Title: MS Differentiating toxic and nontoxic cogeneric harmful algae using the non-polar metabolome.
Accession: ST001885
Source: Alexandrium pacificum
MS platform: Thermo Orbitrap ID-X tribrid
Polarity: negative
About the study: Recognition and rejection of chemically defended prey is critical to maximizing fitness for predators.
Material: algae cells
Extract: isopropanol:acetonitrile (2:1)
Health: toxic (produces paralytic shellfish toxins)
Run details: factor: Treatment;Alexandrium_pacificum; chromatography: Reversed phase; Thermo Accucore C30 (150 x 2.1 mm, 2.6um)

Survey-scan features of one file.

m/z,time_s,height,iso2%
824.572,221,2.0e5,-
467.422,221,1.7e5,-
566.523,221,1.4e5,-
984.678,221,1.3e5,-
1259.701,221,1.2e5,-
663.593,221,1.2e5,-
707.583,221,1.0e5,-
983.595,221,6.5e5,25
897.589,221,2.1e5,-
749.557,221,1.5e5,-
549.454,221,1.4e5,-
643.494,221,1.3e5,-
593.515,221,1.1e5,-
854.566,221,9.7e4,-
958.611,222,6.5e5,19
746.469,222,5.7e5,-
1093.302,222,3.4e5,-
455.422,222,1.9e5,-
817.514,222,1.4e5,-
795.523,222,1.3e5,-
749.630,222,1.1e5,-
677.609,222,1.1e5,-
753.471,222,1.0e5,-
758.498,223,6.3e5,-
847.569,223,4.8e5,-
411.221,223,4.4e5,-
1361.918,223,3.6e5,43
845.542,223,3.2e5,-
823.569,223,3.0e5,-
621.546,223,2.2e5,-
481.427,223,2.1e5,-
720.448,223,2.0e5,-
311.296,223,1.8e5,-
693.604,223,1.6e5,-
373.010,223,1.5e5,-
651.557,223,1.4e5,-
664.516,223,1.3e5,-
811.498,223,1.2e5,-
647.598,223,1.1e5,-
563.504,223,1.1e5,-
686.477,223,4.1e5,-
746.506,223,4.0e5,-
579.535,223,2.6e5,-
159.975,223,2.0e5,-
969.756,223,1.8e5,-
968.684,223,1.7e5,-
749.515,223,1.7e5,-
679.588,223,1.6e5,-
616.461,223,1.5e5,-
509.459,223,1.3e5,-
691.588,223,1.2e5,-
865.514,223,1.2e5,-
513.465,223,1.1e5,-
1161.636,223,9.8e4,-
578.523,223,9.7e4,-
902.637,224,2.1e5,-
173.435,224,1.8e5,-
609.546,224,1.7e5,-
451.416,224,1.5e5,-
1016.515,224,1.3e5,-
1049.661,224,1.1e5,-
1125.653,224,1.0e5,-
629.024,224,1.0e5,-
1307.639,224,9.8e4,-
569.022,224,9.7e4,-
819.574,224,6.0e5,-
1239.652,224,3.4e5,35
842.579,224,3.0e5,-
695.526,224,2.6e5,-
816.519,224,1.7e5,-
608.246,224,1.4e5,-
579.499,224,1.1e5,-
789.516,225,5.3e5,13
715.500,225,4.5e5,-
709.526,225,3.9e5,-
647.537,225,3.2e5,-
790.503,225,1.4e5,-
693.495,225,1.3e5,-
605.551,225,1.3e5,-
815.453,225,1.1e5,-
440.998,225,1.0e5,-
622.549,225,1.0e5,-
833.553,225,9.8e4,-
688.516,225,6.3e5,-
967.508,225,5.2e5,17
693.471,225,3.5e5,-
507.443,225,2.5e5,-
670.482,225,1.6e5,-
1139.620,225,1.5e5,-
1009.611,225,1.0e5,-
707.619,225,1.0e5,-
887.514,225,9.9e4,-
635.453,226,5.3e5,-
521.495,226,3.5e5,-
748.498,226,3.4e5,-
776.545,226,1.9e5,-
649.577,226,1.7e5,-
649.516,226,1.6e5,-
794.488,226,1.3e5,-
906.631,226,1.3e5,-
882.610,226,1.1e5,-
453.432,226,1.6e5,-
875.562,226,1.3e5,-
723.542,226,1.2e5,-
1027.582,226,1.1e5,-
655.458,227,5.6e5,-
649.468,227,4.6e5,-
698.468,227,4.3e5,-
607.567,227,2.4e5,-
765.516,227,2.4e5,-
647.433,227,2.1e5,-
634.505,227,2.1e5,-
779.499,227,2.1e5,-
707.487,227,2.1e5,-
707.510,227,1.9e5,-
820.521,227,1.8e5,-
859.667,227,1.6e5,-
905.544,227,1.2e5,-
1759.194,228,1.2e5,-
1455.056,228,2.4e5,58
1897.246,228,1.3e5,64
837.652,230,1.1e5,-
851.624,230,1.0e5,-
881.602,230,1.0e5,-
834.567,230,5.4e5,32
598.456,230,1.0e5,-
1607.172,231,4.4e5,70
820.514,231,1.3e5,-
1519.090,231,2.7e5,53
746.505,231,2.6e5,-
716.487,231,2.1e5,-
785.564,231,1.9e5,-
784.574,231,1.7e5,42
1544.161,232,2.6e5,45
914.589,232,1.2e5,-
784.561,232,1.0e5,-
846.529,233,2.8e5,-
730.503,233,1.8e5,-
776.517,233,1.6e5,-
793.559,233,1.5e5,-
788.590,233,1.0e5,-
551.469,234,1.5e5,-
899.605,234,1.4e5,-
675.531,234,1.0e5,-
1365.950,234,5.2e5,43
870.610,234,5.1e5,24
586.483,234,2.4e5,-
605.551,234,1.1e5,-
649.468,235,3.8e5,-
972.627,235,3.8e5,18
727.516,235,2.8e5,-
772.558,235,2.7e5,-
738.532,235,2.3e5,-
635.562,235,2.1e5,-
481.427,235,1.9e5,-
802.561,235,1.8e5,-
857.651,235,1.3e5,-
551.506,235,1.3e5,-
439.416,235,1.3e5,-
621.546,235,1.2e5,-
1393.943,235,1.1e5,-
619.375,235,1.1e5,-
451.416,235,1.0e5,-
679.588,235,1.0e5,-
671.510,235,5.6e5,10
586.484,235,5.5e5,-
700.477,235,2.6e5,-
819.451,235,1.8e5,-
695.445,235,1.7e5,48
875.562,235,1.7e5,-
649.577,235,1.6e5,-
736.492,235,1.4e5,-
761.481,235,1.0e5,-
653.511,235,1.0e5,-
825.532,235,9.8e4,-
622.460,236,4.3e5,25
158.975,236,3.5e5,-
623.562,236,2.9e5,-
807.519,236,2.3e5,-
585.328,236,1.6e5,-
609.521,236,1.1e5,-
1043.561,236,1.1e5,-
1406.975,236,9.8e4,-
638.500,236,2.6e5,-
1203.954,236,2.0e5,-
684.449,236,1.9e5,-
669.450,236,1.7e5,-
1276.938,236,1.6e5,-
469.402,236,1.4e5,-
455.014,236,1.3e5,-
742.503,236,1.0e5,-
1013.513,237,3.4e5,23
674.476,237,2.3e5,-
197.808,237,1.7e5,-
871.558,237,1.7e5,-
862.626,237,3.1e5,-
1433.001,237,2.2e5,50
1632.070,237,1.9e5,74
851.508,238,1.2e5,-
573.417,238,1.0e5,-
